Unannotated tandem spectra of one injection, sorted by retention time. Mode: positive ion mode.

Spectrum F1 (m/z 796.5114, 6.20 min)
796.5114: 999
793.4747: 67
793.9783: 59
794.4752: 33
792.5577: 26
227.2029: 21
228.2040: 16
793.5624: 16
595.3318: 14
794.9800: 13

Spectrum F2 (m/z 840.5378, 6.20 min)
840.5378: 999
227.2016: 35
639.3596: 34
837.9988: 33
836.5815: 33
228.2027: 29
837.5066: 27
838.5148: 18
133.0855: 14

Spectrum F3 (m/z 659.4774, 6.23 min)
227.2009: 999
659.4775: 238
228.2038: 141
641.4474: 136
642.4537: 56
133.0859: 55
89.0595: 47
177.1122: 29

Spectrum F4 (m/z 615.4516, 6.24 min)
227.2007: 999
615.4518: 178
597.4211: 173
228.2044: 148
133.0855: 56
598.4251: 54
89.0594: 47
177.1120: 31

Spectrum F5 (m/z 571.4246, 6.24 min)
227.2007: 999
553.3948: 143
228.2043: 142
571.4247: 93
554.3990: 48
133.0859: 48
89.0595: 34
177.1129: 21

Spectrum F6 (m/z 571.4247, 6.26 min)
227.2007: 999
228.2037: 142
553.3953: 130
571.4239: 82
554.3965: 40
133.0856: 40
89.0593: 40

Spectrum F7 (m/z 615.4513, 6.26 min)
227.2005: 999
228.2039: 149
615.4511: 130
597.4217: 109
133.0861: 48
89.0598: 48
598.4245: 40
177.1134: 21

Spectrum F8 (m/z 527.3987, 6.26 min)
227.2005: 999
509.3684: 149
228.2039: 143
527.3980: 49
510.3729: 38
133.0855: 33
89.0589: 22

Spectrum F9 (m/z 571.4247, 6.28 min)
227.2005: 999
228.2040: 178
553.3951: 175
571.4255: 117
554.3984: 59
89.0592: 46
133.0854: 43

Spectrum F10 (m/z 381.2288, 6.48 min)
381.2245: 999
379.2484: 119
335.2743: 94
321.2062: 87
159.0105: 55
299.2215: 54
276.0533: 50
169.0266: 49
171.1456: 47
379.2194: 47
116.9683: 44
83.0082: 40
115.9603: 39
347.2746: 37

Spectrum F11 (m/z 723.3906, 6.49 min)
723.3930: 999
719.4870: 753
720.4952: 626
665.3627: 432
605.3338: 341
721.4946: 259
663.3649: 252
603.3510: 239
425.2664: 216
173.1339: 203
606.3362: 190
485.2897: 183
161.1382: 180
171.1367: 170

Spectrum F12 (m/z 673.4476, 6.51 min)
673.4556: 999
287.1669: 127
671.4528: 125
177.1112: 108
95.0486: 98
551.2963: 98
670.3617: 98
175.0946: 96
364.1742: 82
133.0889: 79
87.0448: 77
309.2838: 77
476.4347: 77
168.1017: 74

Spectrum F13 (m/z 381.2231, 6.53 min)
381.2272: 999
95.0845: 196
83.0869: 107
179.1804: 107
357.2386: 97
379.1898: 94
83.0103: 91
319.2162: 75
373.2202: 75
379.3455: 75
319.1822: 72
195.1217: 70
340.1993: 67
343.2155: 67

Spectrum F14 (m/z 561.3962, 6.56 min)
561.4034: 999
558.8500: 103
135.1143: 100
89.0571: 77
229.1113: 75
410.2905: 75
163.1451: 72
325.2276: 70
362.9399: 60
199.0919: 57
559.3685: 57
213.1802: 55
505.2667: 55
515.3273: 55

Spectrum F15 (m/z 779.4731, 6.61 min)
779.4753: 999
777.4703: 77
227.1995: 71
723.4031: 59
89.0604: 58
775.5392: 55
777.5243: 55
776.4680: 49
164.9245: 46
105.0694: 42
717.4724: 42
321.2393: 41
242.2824: 39
484.3042: 39

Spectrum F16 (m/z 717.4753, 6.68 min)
717.4767: 999
199.1310: 48
715.4895: 46
210.1175: 30
287.1797: 27
384.7554: 27
356.9599: 27
714.5392: 26
513.1626: 25
234.1375: 24
280.2596: 24
85.0653: 24
120.0820: 24
229.1418: 24

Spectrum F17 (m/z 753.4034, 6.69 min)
753.4065: 999
750.4736: 442
749.4697: 396
751.4256: 350
693.3861: 261
751.5010: 185
691.4084: 126
633.3503: 125
634.3619: 114
573.3466: 113
121.0998: 108
247.2051: 102
513.3277: 79
694.3843: 74

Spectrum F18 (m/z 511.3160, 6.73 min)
511.3171: 999
227.1990: 936
255.2341: 349
256.2358: 229
228.2038: 205
177.1121: 169
89.0595: 160
133.0850: 109
500.3196: 97
508.2955: 72
493.3394: 61
227.1294: 51
186.1230: 48
330.9654: 48

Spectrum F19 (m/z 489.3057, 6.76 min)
489.3027: 999
255.2318: 613
487.3607: 321
227.2024: 139
133.0898: 102
256.2300: 90
487.2831: 86
486.2758: 65
233.2258: 64
137.1287: 45
123.1174: 42
373.2701: 38
413.2962: 28
188.1438: 25

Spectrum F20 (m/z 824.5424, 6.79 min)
824.5431: 999
255.2343: 38
595.3301: 34
820.5819: 20
256.2354: 18

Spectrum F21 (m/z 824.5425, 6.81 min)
824.5438: 999
595.3284: 31
255.2325: 29
820.5916: 27

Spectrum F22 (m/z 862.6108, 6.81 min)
255.2326: 999
862.6125: 388
256.2339: 146
133.0863: 88
257.2408: 46
89.0606: 30
177.1099: 30
845.5928: 29
221.1364: 28
387.3149: 28
299.2607: 27

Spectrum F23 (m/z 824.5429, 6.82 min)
824.5432: 999
256.2336: 43
255.2320: 38
595.3273: 23
820.5974: 16

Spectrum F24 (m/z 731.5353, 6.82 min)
255.2318: 999
256.2357: 182
731.5330: 180
133.0858: 61
713.5062: 47
89.0597: 46
507.2803: 29
257.2363: 27
714.5051: 25
177.1114: 23

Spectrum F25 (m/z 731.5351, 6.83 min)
255.2320: 999
731.5346: 306
256.2355: 171
713.5046: 93
133.0858: 84
89.0599: 53
714.5080: 40
177.1137: 28
507.2786: 26

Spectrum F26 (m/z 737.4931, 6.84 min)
735.4866: 999
737.4934: 108

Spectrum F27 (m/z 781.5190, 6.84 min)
779.5134: 999
781.5207: 105

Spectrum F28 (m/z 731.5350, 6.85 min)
255.2320: 999
731.5355: 320
256.2360: 156
713.5049: 92
89.0598: 57
133.0858: 54
714.5071: 39
507.2777: 22
257.2384: 22
177.1124: 21

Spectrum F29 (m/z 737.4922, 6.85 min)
735.4868: 999
737.4925: 102

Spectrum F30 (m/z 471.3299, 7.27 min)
471.3318: 999
468.3662: 75
83.0854: 50
89.0672: 45
401.1908: 45
212.1126: 43
352.8582: 42
233.2314: 38
132.9366: 36
469.3455: 36
296.0577: 33
345.8186: 31
162.9050: 30
454.3090: 30

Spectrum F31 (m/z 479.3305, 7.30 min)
479.3373: 999
99.1235: 125
162.1347: 114
196.8746: 102
87.0449: 97
133.0853: 74
309.2649: 71
361.3182: 71
227.1969: 63
98.9841: 60
129.0178: 60
95.0897: 54
329.3074: 54
458.3585: 54

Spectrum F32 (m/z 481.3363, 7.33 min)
283.2629: 999
133.0844: 192
284.2668: 191
89.0595: 134
85.1039: 78
177.1147: 67
105.9405: 65
479.3266: 59
182.8989: 57
199.1240: 56
83.0899: 51
199.1688: 47
166.0932: 43
134.0910: 40

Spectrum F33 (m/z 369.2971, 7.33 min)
369.3024: 999
135.0802: 134
98.9836: 93
138.0209: 86
123.1163: 72
367.3520: 72
121.0989: 69
367.3293: 55

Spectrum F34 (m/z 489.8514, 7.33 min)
283.2623: 999
177.1132: 172
188.1020: 165
239.2372: 131
255.2269: 129
284.2649: 129
488.3002: 126
166.0940: 124
237.1617: 114
487.3058: 102
199.1678: 83
281.2509: 83
487.3478: 83
146.0943: 81

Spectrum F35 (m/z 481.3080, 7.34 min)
481.3069: 999
283.2612: 659
89.0594: 204
284.2684: 169
133.0850: 117
177.1121: 94
239.2389: 41
479.3337: 40
285.2709: 37
87.0426: 36
85.1006: 32
95.0837: 32
142.9482: 27
398.2476: 26

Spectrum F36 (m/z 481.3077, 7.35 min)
481.3083: 999
283.2624: 308
284.2667: 83
133.0856: 70
89.0604: 60
177.1136: 60
155.0976: 18
83.0869: 16
479.3383: 15
239.2315: 14
227.1980: 14
479.2084: 13
123.1191: 12
284.1866: 11

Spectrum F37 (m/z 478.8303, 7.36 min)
283.2613: 999
133.0825: 168
284.2668: 88
95.0834: 87
166.0864: 78
232.1390: 75
87.0429: 74
438.3579: 64
286.2734: 54
411.3103: 54
374.9039: 51
351.6927: 49
153.1236: 46
377.2646: 46

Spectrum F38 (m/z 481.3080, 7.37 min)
481.3071: 999
283.2635: 160
133.0847: 38
284.2685: 33
478.8196: 27
479.3303: 21
227.2013: 15
239.0290: 12
89.0607: 12
177.1058: 11
333.1405: 10
243.2994: 8
479.5384: 8
351.2469: 8

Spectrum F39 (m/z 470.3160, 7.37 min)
283.2626: 999
284.2640: 293
467.2992: 209
397.2627: 120
470.3188: 107
239.2417: 105
271.2468: 85
211.1489: 75
90.9763: 73
210.1216: 71
171.1800: 64
329.2254: 64
178.1188: 62
83.0834: 60

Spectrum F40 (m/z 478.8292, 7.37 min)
283.2599: 999
255.2344: 224
284.2784: 224
191.1109: 119
199.1032: 112
133.0834: 101
218.0986: 98
171.1435: 91
239.2133: 91
446.0656: 91
377.2040: 87
85.1013: 84
98.9853: 84
178.1172: 70

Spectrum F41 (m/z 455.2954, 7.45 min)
455.2986: 999
339.2788: 29
334.7878: 25
453.1748: 25
356.9631: 24
375.1822: 23
85.0279: 21
97.0620: 20
275.8171: 20
328.2152: 18
409.4325: 18
143.1027: 17
453.3052: 15
144.9298: 14

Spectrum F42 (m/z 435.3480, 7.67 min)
98.9836: 999
247.2140: 107
133.0652: 78
433.2859: 76
161.0165: 74
87.0434: 59
217.1006: 59
168.9710: 57
254.2644: 52
373.8023: 52
421.3619: 50
128.0485: 48
268.1703: 48
351.1913: 45

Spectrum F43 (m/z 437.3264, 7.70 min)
437.3242: 999
98.9833: 522
435.2528: 57
133.0791: 39
265.1979: 33
116.9903: 30
136.0757: 30
351.1914: 28
123.1100: 27
149.1291: 27
373.3650: 27
391.2465: 27
127.1182: 26
145.0890: 23

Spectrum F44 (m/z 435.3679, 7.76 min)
98.9828: 999
433.3114: 108
195.0002: 106
122.9821: 89
247.0151: 82
247.2305: 77
116.9956: 75
169.1511: 75
255.2325: 66
99.9900: 61
267.1663: 59
270.1258: 56
236.2500: 52
198.0135: 49

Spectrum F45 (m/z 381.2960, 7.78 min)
381.2939: 999
109.1023: 227
243.0237: 125
338.3356: 118
361.2179: 118
145.0437: 108
342.7825: 108
87.0443: 99
239.1509: 92
345.3108: 85
306.9449: 76
364.2769: 76
379.2607: 69
139.1143: 59

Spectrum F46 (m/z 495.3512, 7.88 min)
311.2955: 999
89.0594: 218
312.2955: 218
133.0868: 159
177.1118: 101
313.2992: 66
221.1381: 46
459.2708: 44
131.0715: 43
155.0997: 43
168.1080: 38
243.1597: 36
268.2721: 36
267.1768: 35

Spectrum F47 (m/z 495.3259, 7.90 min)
495.3212: 999
311.2916: 913
89.0584: 236
133.0855: 217
312.2983: 183
177.1100: 105
87.0432: 93
267.2714: 66
313.2994: 63
221.1484: 54
219.1261: 39
283.1745: 39
231.2005: 34
265.1620: 34

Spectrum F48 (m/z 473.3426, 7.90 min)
311.2956: 999
312.2943: 297
177.1115: 228
133.0845: 216
89.0593: 184
471.3424: 130
131.0720: 91
102.0649: 83
98.9880: 79
183.1287: 71
454.0270: 61
152.1513: 59
265.1706: 59
221.1478: 54

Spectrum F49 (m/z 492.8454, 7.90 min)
311.2937: 999
133.0849: 246
89.0598: 167
312.2962: 162
124.0809: 95
450.7217: 54
126.1020: 48
184.9787: 47
111.1125: 44
111.0696: 41
326.2287: 40
85.1024: 38
97.1009: 38
107.0651: 38

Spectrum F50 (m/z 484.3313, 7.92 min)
311.2964: 999
312.3003: 244
95.0866: 191
267.2660: 130
133.0856: 128
97.0983: 112
166.0878: 111
89.0607: 98
109.1013: 98
349.3999: 70
387.2050: 70
481.3570: 68
321.7318: 67
249.2583: 61

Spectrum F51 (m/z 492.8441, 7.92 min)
311.2933: 999
312.3009: 169
133.0825: 114
98.9882: 102
177.1177: 97
157.1051: 86
221.1470: 81
97.0982: 76
89.0573: 67
125.1299: 65
135.1151: 65
489.3842: 65
106.0738: 60
148.0931: 60

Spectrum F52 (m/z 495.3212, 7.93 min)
495.3230: 999
311.2944: 326
312.2995: 49
484.3217: 28
188.1429: 26
433.3345: 26
89.0615: 25
97.1037: 24
102.0687: 24
276.1482: 24
265.1585: 22
463.9319: 21
95.0800: 20
493.5455: 20

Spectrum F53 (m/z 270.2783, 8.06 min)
270.2820: 999
84.0783: 87
126.1295: 87
229.2380: 74
252.2287: 53

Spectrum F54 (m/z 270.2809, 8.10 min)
270.2810: 999
83.0849: 95
141.1661: 62
195.1384: 51
125.1007: 45
230.1443: 45
180.1720: 43

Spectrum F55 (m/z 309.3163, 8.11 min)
309.3118: 999
81.0705: 400
270.2774: 366
307.3083: 350
123.1215: 308
84.0803: 258
168.8687: 233
207.1106: 225
165.1606: 216
95.0875: 150
291.2944: 150

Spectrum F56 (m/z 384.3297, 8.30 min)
384.3264: 999
338.3391: 275
347.9358: 142
174.1361: 133
382.3406: 125
339.3368: 75
92.0513: 72
138.0573: 67
145.0545: 67
123.1148: 58
128.1091: 58
155.1430: 58

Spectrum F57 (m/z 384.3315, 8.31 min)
384.3298: 999
338.3438: 92
339.3417: 78
109.1007: 67
282.0696: 53
324.3369: 45
342.8075: 45
121.1026: 44
373.0000: 44
382.4469: 42
111.1177: 37
382.4080: 37
135.1126: 36
382.2943: 36

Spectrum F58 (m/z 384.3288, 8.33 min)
384.3290: 999
338.3378: 187
339.3533: 169
121.0998: 111
366.3706: 82
100.0730: 76
322.3242: 74
341.1821: 74
85.0657: 72
242.2869: 63
97.0961: 54
365.2184: 52
177.1254: 48
282.2799: 46

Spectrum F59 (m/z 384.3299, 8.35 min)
384.3271: 999
344.3333: 153
298.2780: 120
338.3384: 117
121.0974: 96
137.1351: 96
175.1187: 82
303.7994: 76
283.1392: 65
324.1439: 65
83.0832: 57
268.2702: 57
125.0387: 55
382.4166: 55

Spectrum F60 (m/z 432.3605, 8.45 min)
98.9843: 999
432.3606: 287
116.9988: 152
86.1010: 118
107.0891: 106
165.0937: 106
90.9826: 103
197.0115: 98
430.4601: 92
283.2717: 83
193.1220: 80
191.1031: 75
393.2878: 75
189.0967: 72

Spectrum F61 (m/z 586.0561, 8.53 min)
586.0549: 999
125.9921: 323
133.0831: 260
159.1068: 252
411.9827: 252
334.2470: 244
558.0129: 244
207.0962: 236
241.9449: 236
141.1314: 228
228.1986: 228
579.2400: 228
582.3607: 228
93.0618: 220

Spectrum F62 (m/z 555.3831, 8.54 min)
555.3842: 999
233.1816: 84
117.0917: 78
553.4109: 69
538.4949: 68
553.3062: 58
177.0181: 53
320.2221: 49
376.0657: 47
282.2888: 46
553.3516: 44
280.2427: 40
312.2990: 40
475.3427: 40

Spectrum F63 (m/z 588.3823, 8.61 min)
588.3846: 999
117.0909: 390
586.0587: 325
175.1327: 314
227.1987: 300
558.0237: 292
585.9063: 289
115.1114: 262
585.3964: 183
87.0428: 180
228.1961: 164
352.2551: 150
584.8076: 131
552.4979: 112

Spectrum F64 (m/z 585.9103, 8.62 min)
585.9105: 999
558.0125: 825
582.8704: 773
228.2024: 564
87.0431: 426
117.0945: 400
222.8408: 347
227.1993: 313
230.1553: 313
583.4029: 313
109.1019: 295
214.0282: 295
229.1444: 295
203.0351: 287

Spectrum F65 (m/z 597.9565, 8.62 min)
87.0436: 999
117.0905: 508
595.3726: 429
142.9623: 350
595.4212: 327
261.1868: 322
292.2202: 254
580.4768: 237
594.7307: 220
311.3159: 215
287.1454: 203
115.1126: 192
409.3185: 192
297.2691: 186

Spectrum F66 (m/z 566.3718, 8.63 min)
566.3697: 999
282.2824: 380
310.3149: 328
227.2004: 326
228.2088: 128
389.2792: 98
564.3316: 93
156.0506: 88
311.3182: 86
553.4373: 79
564.2562: 79
165.0922: 70
199.1703: 70
309.3235: 70

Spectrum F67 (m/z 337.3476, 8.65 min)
337.3514: 999
281.2424: 150
136.1220: 116
149.1281: 116
321.3191: 113
109.1030: 109
81.0717: 105
111.1186: 105
139.1505: 105
193.1854: 101
293.0644: 90
153.1173: 86
272.8756: 86
171.1612: 79

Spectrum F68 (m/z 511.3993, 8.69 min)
511.4020: 999
508.5446: 348
509.5458: 303
256.2635: 178
283.2636: 141
228.2074: 105
509.4927: 99
178.9480: 86
414.1146: 86
465.3683: 84
177.1160: 78
494.4360: 78
79.0226: 73
142.0259: 73

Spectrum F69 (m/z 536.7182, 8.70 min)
282.2761: 999
117.0920: 478
299.3067: 364
186.1229: 306
175.1279: 150
233.1755: 150
256.2716: 146
118.0928: 133
223.1112: 124
147.0776: 117
234.1762: 114
371.2223: 107
372.1188: 107
327.1879: 104

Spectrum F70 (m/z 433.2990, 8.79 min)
98.9838: 999
433.3008: 247
194.9956: 112
198.9855: 71
85.1005: 59
210.9932: 54
231.0127: 54
267.1740: 54
213.0030: 53
211.0410: 43
212.9736: 43
229.9961: 43
181.9794: 42
281.0865: 42

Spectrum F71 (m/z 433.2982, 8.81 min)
98.9839: 999
433.2967: 392
229.0002: 125
197.0101: 109
116.9936: 87
213.0053: 77
194.9941: 64
180.9831: 61
281.0976: 51
267.0849: 51
179.0019: 49
431.3480: 49
164.9887: 38
267.1712: 36

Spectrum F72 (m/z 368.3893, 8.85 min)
368.3911: 999
184.1697: 145
183.1856: 121
200.2047: 109
87.0480: 104
110.9505: 86
350.3297: 81
186.2165: 57
81.0337: 52
228.2323: 52
266.9991: 49
187.0095: 44

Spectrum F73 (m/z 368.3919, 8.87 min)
368.3871: 999
123.0416: 86
184.1895: 86
355.0735: 81
242.2000: 78
274.2748: 75
251.0365: 70
307.2432: 59
347.1644: 59
185.0829: 54
360.3192: 54
151.0726: 51

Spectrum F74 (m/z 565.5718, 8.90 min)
282.2805: 999
310.3073: 866
565.5724: 784
283.2805: 402
311.3120: 304
87.0456: 209
117.0906: 195
562.3675: 182
563.3824: 168
562.3388: 163
563.3359: 157
302.7212: 128
387.3452: 119
367.3531: 106

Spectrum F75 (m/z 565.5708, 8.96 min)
565.5668: 999
282.2815: 785
310.3105: 597
311.3167: 280
309.3249: 170
283.2825: 168
327.3373: 168
562.3343: 122
281.2861: 91
117.0892: 90
299.3072: 81
562.4957: 54
300.3126: 50
310.2618: 49

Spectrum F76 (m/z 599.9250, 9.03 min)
227.1978: 999
87.0450: 511
311.2953: 376
81.0317: 311
199.1398: 306
284.8120: 270
117.0860: 212
597.2697: 206
599.9312: 206
584.2445: 200
101.0638: 194
266.1737: 188
292.6797: 188
591.3958: 188

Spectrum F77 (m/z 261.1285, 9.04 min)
261.1325: 999
156.1179: 125
203.0597: 70
259.2888: 70
135.9692: 64
217.0383: 58

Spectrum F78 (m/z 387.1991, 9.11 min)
387.1978: 999
385.2962: 266
385.2510: 263
341.2026: 189
248.2377: 109
195.1138: 93
283.1510: 93
339.3390: 93
385.3518: 90
299.0574: 77
149.1337: 64
368.2719: 61
338.3376: 54

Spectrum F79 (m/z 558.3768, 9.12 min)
558.3754: 999
87.0443: 512
124.0879: 468
190.8955: 343
556.3643: 325
556.2798: 225
272.0602: 212
485.3564: 212
313.2881: 194
391.2139: 194
553.5096: 169
315.0559: 162
247.0139: 156
389.1617: 156

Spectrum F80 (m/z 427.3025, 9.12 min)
427.3044: 999
409.3989: 92
247.1559: 84
359.2044: 73
425.1617: 73
239.0483: 71
425.3705: 68
424.4549: 65
425.1908: 63
319.3017: 58
402.3612: 58
123.0814: 50
414.3329: 47
425.3204: 47

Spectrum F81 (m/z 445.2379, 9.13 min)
445.2412: 999
443.3029: 647
443.3315: 575
119.0825: 92
163.0801: 92
196.1237: 92
163.1512: 83
425.1869: 83
427.3587: 80
149.0227: 67
271.1497: 67
379.1825: 67
191.1772: 64
89.0592: 58

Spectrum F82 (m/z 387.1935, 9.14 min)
387.1966: 999
385.2549: 286
341.1938: 249
122.0666: 103
210.1055: 97
97.0995: 94
183.0599: 72
143.1270: 63
205.1964: 52
339.3446: 52

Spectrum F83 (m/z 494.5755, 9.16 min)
98.9845: 999
435.3629: 551
267.1707: 252
115.0798: 188
228.2088: 145
283.1728: 145
157.1208: 141
436.3391: 141
448.4302: 137
457.3506: 128
246.0861: 115
310.8167: 115
236.9926: 111
326.8035: 111

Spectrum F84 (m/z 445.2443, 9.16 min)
445.2377: 999
443.3335: 381
443.2935: 228
341.1855: 141
399.2464: 118
353.2382: 110
135.1228: 95
363.2991: 81
429.0894: 81
443.4330: 78
274.8315: 75
309.2089: 75
231.1145: 72
399.2079: 72

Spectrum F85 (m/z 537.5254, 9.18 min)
282.2789: 999
537.5286: 386
299.3075: 292
300.3112: 259
285.0110: 170
281.2990: 167
481.9911: 140
311.2973: 119
87.0462: 116
283.2763: 111
133.0851: 103
402.2125: 95
329.1663: 89
193.0641: 86

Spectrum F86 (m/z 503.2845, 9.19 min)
503.2805: 999
501.3248: 184
457.2755: 161
89.0630: 116
501.3671: 110
376.1799: 108
352.3203: 96
115.0855: 93
175.1539: 91
393.2499: 88
448.2003: 88
500.5014: 82
190.9044: 76
132.0782: 74

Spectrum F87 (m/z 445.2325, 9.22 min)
443.3310: 999
149.0231: 639
430.0953: 264
367.1445: 144
173.0954: 139
402.9933: 139
85.1018: 130
397.1982: 125
400.2455: 125
443.3927: 120
385.2214: 115
442.3602: 115
205.1657: 110
360.0363: 110

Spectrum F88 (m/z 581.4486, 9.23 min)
579.5502: 999
282.2805: 902
246.9261: 743
579.2384: 743
280.2614: 645
203.1288: 500
295.2685: 487
133.0846: 475
231.0441: 463
324.2882: 463
579.8698: 463
215.1396: 438
224.1479: 438
249.1744: 426

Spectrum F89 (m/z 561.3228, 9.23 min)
310.3100: 999
282.2805: 980
559.3813: 483
561.3292: 445
327.3402: 197
559.5078: 178
281.2903: 161
124.0865: 122
309.3228: 102
109.0994: 80
299.3066: 80
117.0942: 79
515.3177: 65
283.2871: 62

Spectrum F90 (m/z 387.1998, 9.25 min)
387.2001: 999
385.2557: 398
385.3023: 166
88.0502: 81
219.1351: 76
338.3189: 76
339.3523: 74
326.2908: 51
341.1967: 37

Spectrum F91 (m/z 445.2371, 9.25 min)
445.2433: 999
443.3386: 281
399.2381: 129
443.2870: 117
400.2382: 71
428.1966: 59
360.0423: 53
229.0957: 48
165.0528: 45
343.1052: 45
341.1764: 40
401.2440: 40
122.1033: 38
248.1465: 38

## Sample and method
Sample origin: Homo sapiens
Acquired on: maXis impact HD
Run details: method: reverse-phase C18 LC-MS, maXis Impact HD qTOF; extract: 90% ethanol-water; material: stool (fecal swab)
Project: American Gut Phase 1 - Metabolomics
MassIVE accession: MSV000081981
